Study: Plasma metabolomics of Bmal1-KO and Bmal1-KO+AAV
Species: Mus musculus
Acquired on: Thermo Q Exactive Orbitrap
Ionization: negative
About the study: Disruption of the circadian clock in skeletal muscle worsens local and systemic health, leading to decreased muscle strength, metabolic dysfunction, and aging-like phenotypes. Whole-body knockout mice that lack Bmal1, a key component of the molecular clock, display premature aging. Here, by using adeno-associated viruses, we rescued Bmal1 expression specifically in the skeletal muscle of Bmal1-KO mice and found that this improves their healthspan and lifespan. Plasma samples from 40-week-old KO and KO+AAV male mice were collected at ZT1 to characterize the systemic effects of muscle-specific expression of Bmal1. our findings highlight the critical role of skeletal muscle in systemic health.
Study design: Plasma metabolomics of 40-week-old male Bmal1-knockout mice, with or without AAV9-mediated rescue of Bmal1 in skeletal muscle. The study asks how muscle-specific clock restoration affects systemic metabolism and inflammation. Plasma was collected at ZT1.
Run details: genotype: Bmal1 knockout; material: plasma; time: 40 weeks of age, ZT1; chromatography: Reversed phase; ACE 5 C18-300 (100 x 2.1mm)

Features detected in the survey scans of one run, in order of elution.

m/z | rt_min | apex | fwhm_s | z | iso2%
357.029 | 1.09 | 4.1e5 | 7 | 1 | -
114.020 | 1.09 | 2.9e5 | 3 | - | -
160.842 | 1.09 | 1.9e5 | 5 | - | -
247.057 | 1.09 | 1.0e5 | 3 | - | -
321.064 | 1.09 | 2.9e5 | 3 | - | -
386.998 | 1.09 | 2.4e5 | 7 | - | -
146.082 | 1.09 | 1.3e5 | 3 | - | -
433.015 | 1.09 | 1.2e5 | 7 | - | -
126.020 | 1.10 | 5.6e5 | 8 | - | -
337.024 | 1.10 | 1.7e5 | 2 | - | -
118.931 | 1.10 | 1.7e5 | 12 | - | -
271.093 | 1.11 | 1.4e5 | 4 | - | -
239.077 | 1.11 | 3.0e5 | 3 | 1 | 26
512.052 | 1.11 | 1.6e5 | 4 | - | -
507.023 | 1.11 | 1.5e5 | 3 | - | -
447.086 | 1.12 | 8.4e5 | 3 | 1 | 3
275.021 | 1.12 | 4.2e5 | 3 | 1 | -
212.955 | 1.12 | 4.0e5 | 3 | - | -
72.992 | 1.12 | 1.6e5 | 7 | - | -
308.991 | 1.12 | 1.6e5 | 4 | - | -
518.061 | 1.12 | 1.3e5 | 3 | - | -
475.101 | 1.12 | 1.1e5 | 3 | - | -
469.068 | 1.12 | 5.1e5 | 3 | 1 | -
192.970 | 1.12 | 4.3e5 | 3 | - | -
206.946 | 1.12 | 1.2e5 | 3 | - | -
289.018 | 1.12 | 5.9e5 | 2 | 1 | -
71.013 | 1.12 | 5.9e5 | 6 | 1 | -
491.049 | 1.12 | 1.8e5 | 3 | - | -
187.109 | 1.12 | 1.7e5 | 2 | - | -
304.990 | 1.12 | 1.2e5 | 2 | - | -
274.026 | 1.12 | 1.1e5 | 3 | - | -
474.097 | 1.13 | 5.1e5 | 4 | - | -
386.033 | 1.13 | 4.3e5 | 4 | 1 | 12
201.001 | 1.13 | 3.0e5 | 3 | - | -
485.043 | 1.13 | 2.5e5 | 3 | - | -
222.984 | 1.13 | 2.1e5 | 3 | - | -
316.028 | 1.13 | 5.7e5 | 3 | 1 | -
197.808 | 1.13 | 2.4e5 | 3 | - | -
228.928 | 1.13 | 1.7e5 | 3 | - | -
199.805 | 1.13 | 1.5e5 | 3 | - | -
214.952 | 1.13 | 1.5e5 | 3 | - | -
463.061 | 1.13 | 1.5e5 | 3 | - | -
490.070 | 1.13 | 1.5e5 | 3 | - | -
213.052 | 1.13 | 1.1e5 | 4 | - | -
332.001 | 1.13 | 1.1e5 | 3 | - | -
496.080 | 1.13 | 2.8e5 | 3 | 1 | -
195.811 | 1.13 | 1.7e5 | 4 | - | -
338.011 | 1.13 | 1.6e5 | 2 | - | -
343.040 | 1.13 | 1.5e5 | 3 | - | -
201.989 | 1.13 | 1.3e5 | 4 | - | -
228.013 | 1.14 | 1.6e5 | 4 | - | -
231.062 | 1.14 | 6.6e5 | 4 | - | -
182.007 | 1.14 | 6.5e5 | 4 | - | -
152.996 | 1.14 | 2.7e5 | 3 | - | -
204.004 | 1.14 | 2.1e5 | 3 | - | -
253.044 | 1.14 | 1.3e5 | 4 | - | -
241.962 | 1.14 | 1.1e5 | 4 | - | -
217.983 | 1.15 | 6.8e5 | 4 | - | -
219.980 | 1.15 | 2.4e5 | 4 | - | -
249.994 | 1.15 | 1.4e5 | 3 | - | -
255.940 | 1.15 | 1.4e5 | 4 | - | -
251.064 | 1.15 | 1.1e5 | 3 | - | -
239.966 | 1.15 | 3.2e5 | 4 | - | -
240.099 | 1.15 | 2.0e5 | 3 | - | -
178.054 | 1.15 | 1.3e5 | 3 | - | -
110.899 | 1.15 | 2.2e5 | 11 | - | -
152.884 | 1.15 | 1.3e5 | 3 | - | -
94.925 | 1.16 | 7.1e5 | 8 | - | -
175.025 | 1.16 | 6.1e5 | 5 | 1 | -
416.142 | 1.16 | 3.9e5 | 6 | - | -
108.902 | 1.16 | 3.3e5 | 12 | - | -
172.073 | 1.16 | 4.1e5 | 3 | - | -
150.886 | 1.16 | 1.3e5 | 3 | - | -
174.030 | 1.17 | 2.2e5 | 4 | - | -
389.114 | 1.17 | 1.8e5 | 2 | - | -
296.134 | 1.17 | 1.5e5 | 3 | - | -
452.119 | 1.17 | 6.6e5 | 5 | 1 | 36
149.045 | 1.17 | 4.2e5 | 3 | - | -
192.981 | 1.17 | 3.6e5 | 2 | - | -
121.029 | 1.17 | 2.2e5 | 18 | - | -
332.147 | 1.17 | 1.9e5 | 5 | 1 | -
161.022 | 1.17 | 1.8e5 | 5 | - | -
154.919 | 1.17 | 1.7e5 | 5 | - | -
201.051 | 1.17 | 1.0e5 | 3 | - | -
564.135 | 1.17 | 2.7e5 | 3 | 1 | 8
173.009 | 1.17 | 2.7e5 | 3 | - | -
136.040 | 1.17 | 2.5e5 | 2 | - | -
326.046 | 1.17 | 1.9e5 | 3 | - | -
220.939 | 1.17 | 1.5e5 | 6 | - | -
88.040 | 1.17 | 1.3e5 | 2 | - | -
231.098 | 1.17 | 1.3e5 | 4 | - | -
202.036 | 1.17 | 1.3e5 | 3 | - | -
184.973 | 1.17 | 1.0e5 | 3 | - | -
180.030 | 1.18 | 4.1e5 | 2 | 1 | -
200.965 | 1.18 | 3.0e5 | 10 | - | -
200.033 | 1.18 | 1.6e5 | 4 | - | -
558.126 | 1.18 | 1.5e5 | 3 | 1 | -
242.940 | 1.18 | 1.5e5 | 3 | - | -
304.010 | 1.18 | 1.2e5 | 3 | - | -
521.174 | 1.18 | 1.0e5 | 3 | - | -
542.153 | 1.18 | 7.5e5 | 3 | 1 | 8
163.025 | 1.18 | 6.1e5 | 4 | - | -
127.014 | 1.18 | 4.6e5 | 3 | 1 | -
318.076 | 1.18 | 3.0e5 | 3 | 1 | -
182.976 | 1.18 | 2.7e5 | 3 | - | -
110.970 | 1.18 | 2.2e5 | 11 | - | -
206.981 | 1.18 | 2.2e5 | 3 | - | -
364.055 | 1.18 | 1.4e5 | 3 | - | -
345.995 | 1.18 | 1.4e5 | 3 | - | -
217.083 | 1.18 | 1.3e5 | 4 | - | -
580.109 | 1.18 | 1.3e5 | 3 | - | -
193.005 | 1.18 | 1.2e5 | 3 | - | -
194.997 | 1.18 | 1.1e5 | 3 | - | -
189.040 | 1.18 | 1.0e5 | 3 | - | -
98.007 | 1.18 | 6.8e5 | 3 | - | -
457.169 | 1.18 | 6.6e5 | 2 | 1 | 9
204.984 | 1.18 | 5.3e5 | 3 | - | -
236.995 | 1.18 | 4.9e5 | 3 | - | -
214.065 | 1.18 | 3.7e5 | 3 | - | -
157.025 | 1.18 | 3.2e5 | 3 | - | -
229.047 | 1.18 | 2.8e5 | 9 | 1 | -
168.981 | 1.18 | 2.6e5 | 2 | - | -
222.008 | 1.18 | 2.2e5 | 4 | - | -
354.028 | 1.18 | 1.6e5 | 2 | - | -
170.944 | 1.18 | 1.5e5 | 10 | - | -
172.025 | 1.18 | 1.2e5 | 3 | - | -
771.241 | 1.18 | 1.2e5 | 2 | - | -
479.151 | 1.18 | 1.1e5 | 2 | 1 | -
226.966 | 1.19 | 6.9e5 | 3 | 1 | 35
203.067 | 1.19 | 6.1e5 | 7 | - | -
296.068 | 1.19 | 5.9e5 | 3 | 1 | 4
520.171 | 1.19 | 4.5e5 | 3 | - | -
302.013 | 1.19 | 2.2e5 | 3 | - | -
493.146 | 1.19 | 2.1e5 | 2 | 1 | 52
209.000 | 1.19 | 2.0e5 | 3 | - | -
252.046 | 1.19 | 1.3e5 | 4 | - | -
312.041 | 1.19 | 1.2e5 | 2 | - | -
293.049 | 1.19 | 8.5e5 | 2 | 1 | -
248.960 | 1.19 | 2.0e5 | 3 | - | -
197.022 | 1.19 | 1.9e5 | 4 | - | -
444.156 | 1.19 | 1.6e5 | 3 | - | -
277.054 | 1.19 | 1.5e5 | 2 | - | -
226.978 | 1.20 | 5.3e5 | 2 | - | -
348.123 | 1.20 | 1.8e5 | 2 | - | -
275.038 | 1.20 | 1.4e5 | 2 | - | -
176.056 | 1.20 | 8.2e5 | 3 | 1 | -
218.066 | 1.20 | 2.4e5 | 3 | 1 | -
187.022 | 1.21 | 3.9e5 | 3 | - | -
190.036 | 1.21 | 3.4e5 | 4 | - | -
176.993 | 1.21 | 5.6e5 | 3 | 1 | 33
187.109 | 1.21 | 1.2e5 | 3 | - | -
171.041 | 1.22 | 1.1e5 | 2 | - | -
168.963 | 1.22 | 2.4e5 | 2 | - | -
236.059 | 1.22 | 1.9e5 | 3 | - | -
128.960 | 1.22 | 2.7e5 | 7 | - | -
104.954 | 1.23 | 4.4e5 | 11 | - | -
174.956 | 1.23 | 2.5e5 | 3 | - | -
164.927 | 1.23 | 1.2e5 | 7 | - | -
205.035 | 1.23 | 1.1e5 | 5 | - | -
159.030 | 1.23 | 1.1e5 | 5 | - | -
147.030 | 1.23 | 7.8e5 | 3 | 1 | -
180.973 | 1.23 | 2.1e5 | 6 | - | -
90.027 | 1.23 | 1.6e5 | 5 | - | -
224.955 | 1.23 | 1.5e5 | 3 | - | -
234.983 | 1.23 | 1.1e5 | 2 | - | -
178.978 | 1.23 | 1.1e5 | 3 | - | -
202.973 | 1.24 | 2.6e5 | 3 | - | -
169.062 | 1.24 | 2.6e5 | 3 | - | -
353.010 | 1.24 | 2.4e5 | 6 | 1 | -
212.968 | 1.24 | 1.8e5 | 2 | - | -
222.997 | 1.24 | 1.2e5 | 1 | - | -
333.095 | 1.24 | 1.0e5 | 2 | - | -
224.999 | 1.24 | 1.5e5 | 1 | - | -
385.136 | 1.24 | 1.5e5 | 5 | 1 | -
91.028 | 1.24 | 1.0e5 | 1 | - | -
172.985 | 1.25 | 2.6e5 | 1 | - | -
231.049 | 1.25 | 1.7e5 | 1 | - | -
158.015 | 1.25 | 1.4e5 | 2 | - | -
254.981 | 1.25 | 1.2e5 | 3 | - | -
197.808 | 1.25 | 1.1e5 | 2 | - | -
190.018 | 1.25 | 1.1e5 | 3 | - | -
162.957 | 1.25 | 5.0e5 | 2 | - | -
258.996 | 1.25 | 2.8e5 | 1 | - | -
252.018 | 1.25 | 2.7e5 | 3 | - | -
164.954 | 1.25 | 1.8e5 | 1 | - | -
277.073 | 1.25 | 1.1e5 | 1 | - | -
171.077 | 1.25 | 1.1e5 | 3 | - | -
161.009 | 1.25 | 1.0e5 | 2 | - | -
178.920 | 1.25 | 1.0e5 | 1 | - | -
267.023 | 1.26 | 4.7e5 | 2 | - | -
369.005 | 1.26 | 4.0e5 | 12 | - | -
102.027 | 1.26 | 1.0e5 | 5 | - | -
245.041 | 1.26 | 7.1e5 | 4 | 1 | -
117.019 | 1.26 | 4.4e5 | 3 | - | -
174.088 | 1.26 | 3.5e5 | 3 | - | -
227.031 | 1.26 | 3.1e5 | 2 | - | -
96.969 | 1.26 | 2.3e5 | 8 | - | -
112.023 | 1.26 | 1.9e5 | 2 | - | -
244.022 | 1.26 | 1.7e5 | 4 | - | -
173.994 | 1.26 | 1.6e5 | 1 | - | -
229.083 | 1.26 | 7.6e5 | 3 | - | -
241.980 | 1.26 | 1.5e5 | 2 | - | -
219.009 | 1.26 | 2.7e5 | 2 | - | -
286.104 | 1.26 | 2.2e5 | 2 | - | -
251.064 | 1.26 | 1.6e5 | 2 | - | -
287.038 | 1.27 | 2.5e5 | 2 | - | -
74.024 | 1.27 | 8.4e5 | 4 | - | -
173.057 | 1.27 | 6.3e5 | 4 | - | -
269.025 | 1.27 | 5.7e5 | 13 | - | -
121.014 | 1.27 | 2.3e5 | 1 | - | -
158.046 | 1.27 | 2.2e5 | 2 | - | -
118.998 | 1.27 | 1.8e5 | 2 | - | -
425.032 | 1.27 | 1.1e5 | 5 | - | -
225.085 | 1.27 | 1.1e5 | 1 | - | -
271.092 | 1.27 | 1.0e5 | 4 | - | -
126.998 | 1.27 | 3.8e5 | 4 | - | -
258.095 | 1.27 | 3.4e5 | 1 | - | -
315.117 | 1.27 | 2.7e5 | 2 | - | -
105.019 | 1.27 | 2.7e5 | 2 | - | -
71.013 | 1.28 | 7.6e5 | 4 | - | -
173.009 | 1.28 | 6.0e5 | 10 | - | -
263.008 | 1.28 | 4.0e5 | 12 | - | -
115.020 | 1.28 | 1.9e5 | 5 | - | -
251.077 | 1.28 | 1.2e5 | 5 | - | -
128.035 | 1.28 | 1.1e5 | 1 | - | -
177.040 | 1.28 | 5.2e5 | 3 | - | -
149.009 | 1.28 | 4.3e5 | 4 | - | -
247.030 | 1.28 | 2.3e5 | 2 | - | -
135.030 | 1.29 | 4.0e5 | 4 | - | -
193.035 | 1.29 | 1.8e5 | 3 | - | -
253.092 | 1.29 | 1.1e5 | 4 | - | -
180.059 | 1.30 | 2.7e5 | 1 | - | -
313.018 | 1.30 | 1.1e5 | 2 | - | -
203.014 | 1.30 | 6.2e5 | 11 | - | -
235.039 | 1.30 | 2.6e5 | 1 | - | -
232.975 | 1.30 | 4.4e5 | 5 | - | -
307.035 | 1.30 | 4.2e5 | 7 | - | -
92.031 | 1.30 | 2.7e5 | 5 | - | -
323.007 | 1.30 | 1.8e5 | 2 | - | -
208.973 | 1.31 | 3.6e5 | 13 | - | -
218.015 | 1.31 | 2.3e5 | 2 | - | -
243.967 | 1.31 | 1.0e5 | 2 | - | -
88.953 | 1.31 | 3.4e5 | 3 | - | -
88.952 | 1.31 | 4.8e5 | 3 | - | -
231.967 | 1.32 | 2.3e5 | 1 | - | -
204.106 | 1.32 | 1.6e5 | 2 | - | -
221.012 | 1.32 | 9.1e5 | 1 | - | -
313.051 | 1.32 | 8.1e5 | 7 | - | -
162.957 | 1.32 | 5.5e5 | 1 | - | -
258.996 | 1.32 | 2.9e5 | 1 | - | -
381.039 | 1.32 | 2.1e5 | 1 | - | -
243.059 | 1.33 | 8.9e5 | 2 | - | -
167.023 | 1.33 | 1.8e5 | 1 | - | -
221.077 | 1.33 | 6.0e5 | 2 | - | -
246.005 | 1.33 | 2.3e5 | 2 | - | -
217.046 | 1.33 | 7.7e5 | 4 | - | -
189.004 | 1.33 | 1.5e5 | 1 | - | -
210.044 | 1.33 | 1.4e5 | 3 | - | -
114.019 | 1.33 | 1.3e5 | 2 | - | -
303.131 | 1.34 | 2.4e5 | 2 | - | -
165.030 | 1.34 | 2.1e5 | 2 | - | -
121.041 | 1.34 | 1.6e5 | 2 | - | -
481.068 | 1.34 | 1.2e5 | 4 | - | -
197.006 | 1.34 | 1.2e5 | 1 | - | -
341.998 | 1.34 | 1.2e5 | 2 | - | -
146.046 | 1.34 | 6.2e5 | 2 | - | -
188.056 | 1.34 | 3.0e5 | 2 | - | -
102.027 | 1.34 | 2.3e5 | 5 | - | -
271.092 | 1.34 | 1.8e5 | 3 | - | -
239.065 | 1.34 | 1.7e5 | 2 | - | -
99.009 | 1.34 | 1.2e5 | 6 | - | -
605.155 | 1.34 | 1.2e5 | 3 | - | -
188.093 | 1.35 | 8.9e5 | 2 | 1 | -
162.957 | 1.35 | 2.2e5 | 7 | - | -
172.025 | 1.35 | 1.1e5 | 5 | - | -
128.035 | 1.35 | 1.5e5 | 2 | - | -
335.000 | 1.35 | 1.5e5 | 3 | - | -
390.137 | 1.35 | 3.2e5 | 2 | - | -
314.100 | 1.35 | 2.4e5 | 2 | - | -
234.983 | 1.35 | 1.5e5 | 3 | - | -
210.088 | 1.36 | 1.2e5 | 3 | - | -
163.061 | 1.36 | 1.2e5 | 3 | - | -
336.083 | 1.36 | 1.1e5 | 2 | - | -
313.018 | 1.36 | 2.9e5 | 4 | 1 | -
176.056 | 1.36 | 1.4e5 | 3 | - | -
294.983 | 1.36 | 1.2e5 | 4 | - | -
185.093 | 1.36 | 1.0e5 | 3 | - | -
353.010 | 1.36 | 2.5e5 | 13 | 1 | -
273.002 | 1.36 | 1.5e5 | 4 | - | -
204.970 | 1.36 | 1.2e5 | 3 | - | -
166.996 | 1.37 | 7.0e5 | 7 | 1 | -
279.009 | 1.37 | 4.0e5 | 7 | - | -
202.972 | 1.37 | 3.3e5 | 4 | - | -
164.986 | 1.37 | 1.8e5 | 3 | - | -
110.970 | 1.37 | 1.4e5 | 37 | - | -
224.955 | 1.38 | 1.8e5 | 4 | - | -
286.054 | 1.39 | 1.4e5 | 3 | - | -
234.134 | 1.40 | 1.8e5 | 2 | - | -
299.122 | 1.40 | 1.3e5 | 3 | - | -
256.975 | 1.40 | 7.3e5 | 4 | 1 | 3
146.028 | 1.41 | 7.9e5 | 5 | - | -
258.042 | 1.41 | 1.7e5 | 5 | - | -
245.031 | 1.41 | 1.6e5 | 3 | - | -
299.085 | 1.41 | 3.6e5 | 3 | 1 | -
282.029 | 1.41 | 2.5e5 | 16 | - | -
172.985 | 1.42 | 1.8e5 | 16 | - | -
233.030 | 1.42 | 1.1e5 | 7 | - | -
287.088 | 1.43 | 1.0e5 | 4 | - | -
264.018 | 1.43 | 2.2e5 | 15 | - | -
347.109 | 1.43 | 6.9e5 | 3 | 1 | 2
217.119 | 1.43 | 2.5e5 | 4 | 1 | -
369.091 | 1.43 | 1.2e5 | 2 | 1 | -
303.083 | 1.44 | 3.2e5 | 3 | 1 | -
88.937 | 1.44 | 1.5e5 | 2 | - | -
428.083 | 1.44 | 1.0e5 | 6 | - | -
145.025 | 1.45 | 6.2e5 | 4 | - | -
257.078 | 1.45 | 2.1e5 | 3 | 1 | -
188.949 | 1.45 | 1.5e5 | 7 | - | -
140.035 | 1.45 | 1.4e5 | 3 | - | -
158.015 | 1.46 | 1.6e5 | 22 | - | -
293.054 | 1.47 | 7.7e5 | 4 | 1 | 33
91.028 | 1.47 | 4.0e5 | 4 | - | -
251.065 | 1.47 | 1.9e5 | 4 | 1 | -
230.996 | 1.47 | 1.3e5 | 4 | - | -
299.028 | 1.47 | 1.3e5 | 3 | - | -
343.090 | 1.47 | 1.2e5 | 2 | - | -
162.839 | 1.47 | 2.5e5 | 4 | - | -
351.104 | 1.47 | 1.3e5 | 3 | 1 | -
99.056 | 1.47 | 1.2e5 | 3 | - | -
239.028 | 1.47 | 5.5e5 | 4 | - | -
160.842 | 1.47 | 2.3e5 | 5 | - | -
117.030 | 1.47 | 2.1e5 | 8 | - | -
365.071 | 1.47 | 1.9e5 | 3 | 1 | -
220.976 | 1.48 | 7.7e5 | 3 | - | -
125.035 | 1.48 | 4.3e5 | 4 | - | -
228.999 | 1.48 | 4.0e5 | 4 | 1 | -
160.025 | 1.48 | 3.3e5 | 3 | - | -
188.056 | 1.48 | 1.2e5 | 3 | - | -
163.061 | 1.48 | 1.2e5 | 4 | - | -
372.023 | 1.48 | 2.3e5 | 3 | 1 | 9
278.124 | 1.49 | 5.3e5 | 3 | - | -
169.025 | 1.49 | 3.2e5 | 4 | - | -
220.939 | 1.49 | 1.9e5 | 5 | - | -
188.093 | 1.49 | 1.6e5 | 4 | - | -
342.073 | 1.49 | 1.6e5 | 2 | - | -
189.040 | 1.49 | 1.5e5 | 4 | - | -
417.126 | 1.49 | 1.2e5 | 2 | - | -
157.025 | 1.49 | 5.6e5 | 3 | 1 | -
411.084 | 1.49 | 1.8e5 | 2 | 1 | -
276.031 | 1.49 | 1.7e5 | 4 | - | -
173.020 | 1.49 | 1.4e5 | 2 | - | -
308.038 | 1.49 | 1.0e5 | 3 | - | -
328.107 | 1.49 | 6.9e5 | 3 | 1 | 3
206.002 | 1.49 | 4.4e5 | 3 | 1 | -
203.067 | 1.49 | 3.1e5 | 7 | - | -
225.061 | 1.49 | 2.9e5 | 29 | - | -
115.004 | 1.49 | 1.6e5 | 5 | - | -
232.005 | 1.49 | 1.6e5 | 4 | - | -
112.017 | 1.49 | 1.3e5 | 3 | - | -
308.073 | 1.49 | 1.3e5 | 3 | - | -
164.039 | 1.49 | 1.2e5 | 4 | - | -
387.063 | 1.49 | 1.0e5 | 2 | - | -
328.044 | 1.50 | 2.5e5 | 3 | - | -
319.077 | 1.50 | 5.7e5 | 3 | 1 | 8
143.035 | 1.50 | 1.8e5 | 35 | - | -
89.111 | 1.50 | 1.7e5 | 2 | - | -
284.018 | 1.50 | 1.2e5 | 4 | - | -
100.040 | 1.50 | 1.1e5 | 3 | - | -
278.001 | 1.50 | 1.1e5 | 4 | - | -
261.060 | 1.50 | 2.0e5 | 4 | - | -
207.999 | 1.50 | 1.7e5 | 3 | - | -
218.026 | 1.50 | 1.0e5 | 4 | - | -
117.019 | 1.51 | 3.0e5 | 5 | - | -
254.114 | 1.51 | 2.0e5 | 3 | - | -
240.099 | 1.51 | 1.1e5 | 4 | - | -
351.058 | 1.51 | 2.1e5 | 5 | - | -
89.112 | 1.51 | 1.8e5 | 1 | - | -
322.028 | 1.51 | 1.3e5 | 4 | - | -
156.041 | 1.51 | 1.3e5 | 3 | - | -
359.070 | 1.51 | 1.3e5 | 3 | 1 | -
419.141 | 1.52 | 4.6e5 | 3 | - | -
88.935 | 1.52 | 1.6e5 | 3 | - | -
132.066 | 1.52 | 9.0e5 | 4 | 1 | -
204.087 | 1.52 | 2.3e5 | 5 | - | -
71.013 | 1.52 | 1.2e5 | 4 | - | -
287.086 | 1.53 | 1.5e5 | 3 | - | -
195.033 | 1.53 | 8.4e5 | 3 | 1 | 5
347.121 | 1.54 | 1.9e5 | 4 | 1 | -
88.937 | 1.54 | 1.1e5 | 1 | - | -
231.015 | 1.55 | 2.7e5 | 5 | 1 | -
101.072 | 1.55 | 2.5e5 | 5 | - | -
181.995 | 1.55 | 2.7e5 | 4 | - | -
91.028 | 1.55 | 2.5e5 | 2 | - | -
201.088 | 1.55 | 1.6e5 | 5 | - | -
285.070 | 1.55 | 6.4e5 | 5 | 1 | -
129.067 | 1.56 | 5.4e5 | 5 | 1 | 6
369.102 | 1.56 | 1.5e5 | 3 | - | -
241.044 | 1.56 | 4.8e5 | 4 | 1 | -
175.061 | 1.56 | 1.5e5 | 5 | - | -
417.126 | 1.57 | 5.6e5 | 3 | 1 | -
